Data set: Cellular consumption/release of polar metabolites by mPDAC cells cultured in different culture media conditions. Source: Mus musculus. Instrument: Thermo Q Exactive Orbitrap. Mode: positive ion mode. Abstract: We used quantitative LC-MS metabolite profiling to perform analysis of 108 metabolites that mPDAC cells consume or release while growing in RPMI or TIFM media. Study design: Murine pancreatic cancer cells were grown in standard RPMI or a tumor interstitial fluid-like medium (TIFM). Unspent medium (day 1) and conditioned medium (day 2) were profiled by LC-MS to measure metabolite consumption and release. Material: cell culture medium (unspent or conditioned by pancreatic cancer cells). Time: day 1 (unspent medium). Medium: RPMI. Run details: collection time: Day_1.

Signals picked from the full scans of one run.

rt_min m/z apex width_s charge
2.45 156.139 3.6e5 13 -
2.45 320.366 1.8e5 33 -
2.45 773.589 1.6e5 11 -
2.45 535.218 9.4e4 18 -
2.45 128.107 8.8e4 12 -
2.46 654.439 2.4e5 6 -
2.46 190.144 2.0e5 11 -
2.46 360.363 1.6e5 20 -
2.46 323.171 1.4e5 7 -
2.46 530.424 1.1e5 6 -
2.46 191.165 9.7e4 8 -
2.46 215.128 9.7e4 8 -
2.46 170.118 8.7e4 20 -
2.48 200.146 5.1e5 7 -
2.48 236.167 3.5e5 7 -
2.48 230.176 3.2e5 7 -
2.48 340.197 2.3e5 7 -
2.48 185.129 1.9e5 62 -
2.48 209.139 1.9e5 6 -
2.48 212.165 1.6e5 10 -
2.48 193.156 1.4e5 5 -
2.48 235.170 1.2e5 6 -
2.48 342.203 1.2e5 18 -
2.48 309.182 1.1e5 8 -
2.48 428.374 1.1e5 24 -
2.48 262.144 1.1e5 13 -
2.48 273.092 1.0e5 8 -
2.48 189.149 1.0e5 12 -
2.48 201.160 1.0e5 10 -
2.48 176.071 9.5e4 17 -
2.48 305.158 9.3e4 8 -
2.48 249.135 9.3e4 17 -
2.48 648.464 8.9e4 12 -
2.48 245.139 8.4e4 8 -
2.48 158.118 7.9e4 11 -
2.48 753.777 7.4e4 7 -
2.50 165.114 5.0e5 8 -
2.50 173.129 3.8e5 8 -
2.50 135.081 2.8e5 14 -
2.50 400.245 2.7e5 26 -
2.50 205.147 2.6e5 7 -
2.50 218.156 2.5e5 6 -
2.50 306.182 2.3e5 7 -
2.50 340.260 2.1e5 8 -
2.50 261.132 2.1e5 6 -
2.50 218.139 1.6e5 11 -
2.50 121.097 1.5e5 7 -
2.50 173.137 1.3e5 14 -
2.50 177.113 1.2e5 6 -
2.50 280.176 1.1e5 6 -
2.50 199.149 1.0e5 6 -
2.50 225.124 1.0e5 17 -
2.50 619.528 1.0e5 22 -
2.50 240.171 1.0e5 10 -
2.50 684.546 9.6e4 18 -
2.50 366.399 9.6e4 13 -
2.50 246.134 8.5e4 11 -
2.50 767.534 7.8e4 12 -
2.50 383.218 6.7e4 25 -
2.50 176.107 6.6e4 10 -
2.50 213.113 6.5e4 7 -
2.52 184.061 5.7e5 11 -
2.52 280.166 5.0e5 12 1
2.52 266.197 2.2e5 12 -
2.52 279.145 1.9e5 8 -
2.52 712.578 1.5e5 13 -
2.52 202.087 1.5e5 7 -
2.52 374.172 1.4e5 6 -
2.52 320.208 1.3e5 6 -
2.52 196.097 1.1e5 7 -
2.52 186.113 1.1e5 12 -
2.52 201.113 1.1e5 11 -
2.52 214.100 9.0e4 30 -
2.52 166.050 8.4e4 13 -
2.52 165.076 7.6e4 10 -
2.52 424.007 7.4e4 6 -
2.54 591.497 1.4e5 24 -
2.54 228.123 1.3e5 29 -
2.54 246.171 1.2e5 11 -
2.54 216.160 1.1e5 8 -
2.54 356.372 1.1e5 53 -
2.54 174.909 1.0e5 6 -
2.54 128.071 7.0e4 36 -
2.54 91.857 6.9e4 7 -
2.56 149.119 2.2e5 11 -
2.56 204.124 2.0e5 16 -
2.56 302.148 1.9e5 18 -
2.56 333.335 1.4e5 74 -
2.56 739.606 1.2e5 17 -
2.56 200.129 7.4e4 7 -
2.56 184.134 5.3e4 7 -
2.58 382.301 2.7e5 24 -
2.58 188.128 1.5e5 22 -
2.58 158.082 1.4e5 14 -
2.58 372.348 1.3e5 34 -
2.58 100.076 9.9e4 25 -
2.58 638.276 7.4e4 6 -
2.58 473.266 5.3e4 11 -
2.60 147.081 7.3e4 25 -
2.60 214.158 6.6e4 14 -
2.60 134.081 6.1e4 55 -
2.60 201.087 5.4e4 38 -
2.60 193.095 5.2e4 28 -
2.62 114.092 4.6e5 12 -
2.62 234.078 4.1e5 39 -
2.62 188.121 2.5e5 13 -
2.62 169.134 1.9e5 24 -
2.62 840.696 5.8e4 27 -
2.62 242.285 5.7e4 21 -
2.62 210.113 4.4e4 39 -
2.64 172.117 4.4e5 51 -
2.64 190.128 3.7e5 16 -
2.64 227.176 2.9e5 16 -
2.64 203.184 2.2e5 49 -
2.64 127.087 1.7e5 35 -
2.64 335.358 1.6e5 36 -
2.64 129.103 8.5e4 36 -
2.64 247.167 7.1e4 19 -
2.64 144.048 7.0e4 10 -
2.64 142.087 7.0e4 34 -
2.64 842.711 6.3e4 29 -
2.64 176.092 5.1e4 36 -
2.66 152.111 5.4e5 18 -
2.66 148.097 1.5e5 47 -
2.66 177.070 1.1e5 41 -
2.66 150.113 9.6e4 54 -
2.66 130.061 5.4e4 23 -
2.66 132.066 5.0e4 44 -
2.68 113.071 2.9e5 37 -
2.68 172.097 1.3e5 33 -
2.68 267.146 8.8e4 17 -
2.68 134.072 6.6e4 13 -
2.68 103.087 5.3e4 34 -
2.68 187.108 5.0e4 25 -
2.71 189.124 9.5e4 29 -
2.71 252.145 6.4e4 16 -
2.71 206.139 5.1e4 27 -
2.73 125.071 3.2e5 40 -
2.73 235.118 5.8e4 15 -
2.73 208.064 5.5e4 17 -
2.73 298.347 4.5e4 7 -
2.75 405.200 5.0e4 48 -
2.75 360.181 4.3e4 11 -
2.77 191.111 2.2e5 40 -
2.77 212.105 7.0e4 18 -
2.77 133.076 6.2e4 17 -
2.77 104.067 5.7e4 35 -
2.77 174.088 4.9e4 35 -
2.79 180.125 1.3e5 17 -
2.79 137.091 1.2e5 22 -
2.79 154.045 1.1e5 53 -
2.79 184.097 5.4e4 21 -
2.79 164.092 4.5e4 40 -
2.81 151.097 6.1e5 15 -
2.81 332.332 5.4e5 70 -
2.83 168.123 5.9e5 17 1
2.83 104.074 5.4e4 12 -
2.83 638.272 4.5e4 36 -
2.85 311.130 2.8e5 17 -
2.85 221.101 6.2e4 11 -
2.85 173.117 5.5e4 22 -
2.87 130.087 1.4e5 41 -
2.87 214.253 9.0e4 23 -
2.87 89.071 6.6e4 41 -
2.87 152.100 4.7e4 11 -
2.89 308.131 4.9e5 16 -
2.89 141.079 3.7e5 16 -
2.89 310.132 1.4e5 15 -
2.89 413.108 9.8e4 16 -
2.89 159.568 4.6e4 11 -
2.91 400.888 1.0e5 34 -
2.91 143.155 8.4e4 48 -
2.91 140.119 5.3e4 36 -
2.93 413.267 4.4e4 41 -
2.95 148.118 8.0e4 31 -
2.97 208.155 1.5e5 17 -
2.97 166.108 1.1e5 57 -
2.97 294.207 1.0e5 29 -
2.97 146.110 7.9e4 31 -
2.99 253.155 1.3e5 64 -
2.99 169.098 5.8e4 16 -
3.03 104.074 5.3e4 21 -
3.11 362.291 5.5e4 28 -
3.13 686.574 1.1e5 8 1
3.13 472.442 7.3e4 11 -
3.13 387.181 4.9e4 5 -
3.21 874.785 5.0e4 28 -
3.23 129.070 6.8e4 11 -
3.25 702.633 4.5e4 15 -
3.27 199.145 5.6e4 53 -
3.29 700.627 2.3e5 33 -
3.29 521.513 4.4e4 41 -
3.31 108.068 5.5e4 39 -
3.33 264.160 5.5e4 50 -
3.35 701.631 1.1e5 23 -
3.35 876.801 5.6e4 23 1
3.35 183.078 4.2e4 28 -
3.37 173.117 4.5e4 16 -
3.39 171.138 5.5e4 34 -
3.43 268.015 4.5e4 15 -
